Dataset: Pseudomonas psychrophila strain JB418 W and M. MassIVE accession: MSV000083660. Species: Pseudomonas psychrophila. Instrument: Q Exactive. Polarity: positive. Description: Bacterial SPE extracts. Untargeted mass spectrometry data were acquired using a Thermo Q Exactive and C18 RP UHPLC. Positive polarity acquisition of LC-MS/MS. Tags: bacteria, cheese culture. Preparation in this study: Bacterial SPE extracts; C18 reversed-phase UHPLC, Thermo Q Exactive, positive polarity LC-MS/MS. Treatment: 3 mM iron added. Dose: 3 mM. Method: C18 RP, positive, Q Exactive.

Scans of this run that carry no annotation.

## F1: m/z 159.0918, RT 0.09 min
[[159.0918,1000]; [113.9636,198]; [128.9507,190]; [58.0657,156]; [55.9350,120]; [146.9610,108]; [131.9745,97]; [135.9456,95]; [72.9373,81]; [125.9611,62]; [90.9478,60]; [153.9572,51]; [102.0913,48]; [88.9691,46]; [107.9507,44]; [85.9697,37]; [92.8916,35]]

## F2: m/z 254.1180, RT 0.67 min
[[254.1174,1000]; [195.1132,140]; [247.8197,78]; [91.8690,72]; [72.1050,60]]

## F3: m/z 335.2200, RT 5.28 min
[[335.2186,1000]; [197.8008,73]; [192.8473,61]; [91.0436,58]; [50.8949,50]]

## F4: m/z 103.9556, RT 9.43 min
[[62.9295,1000]; [58.0655,39]]

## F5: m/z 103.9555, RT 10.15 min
[[62.9295,1000]; [58.0656,103]; [57.0496,42]]

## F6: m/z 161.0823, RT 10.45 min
[[161.0822,1000]; [133.1014,177]; [119.0855,135]; [91.8666,135]; [134.0714,126]; [123.9827,71]; [107.9237,68]; [74.9141,55]]

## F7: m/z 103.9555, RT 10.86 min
[[62.9294,1000]; [58.0657,39]; [60.9341,33]; [103.9562,32]]

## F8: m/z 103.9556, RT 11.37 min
[[62.9295,1000]; [58.0657,61]; [77.0600,37]]

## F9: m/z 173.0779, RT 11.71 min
[[173.0793,1000]; [145.1010,58]; [73.9747,46]]

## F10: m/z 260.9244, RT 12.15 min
[[237.9085,1000]; [84.9598,299]; [206.8887,196]; [255.8813,175]; [224.8985,139]; [255.9191,137]; [197.8910,99]; [57.9354,92]; [219.8980,90]; [228.8911,85]; [226.8928,82]; [256.8851,80]; [254.8890,74]; [181.9187,73]; [161.8924,72]; [178.8932,67]; [199.8895,67]; [215.9009,65]]

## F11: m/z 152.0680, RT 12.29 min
[[152.0677,1000]; [111.9684,420]; [70.9421,215]; [128.9711,173]; [129.9791,147]; [69.9343,146]; [110.0462,139]; [146.9818,127]; [125.0571,99]; [59.0734,84]; [128.0567,65]; [88.9523,64]; [131.9681,60]; [149.9790,56]; [125.0831,41]]
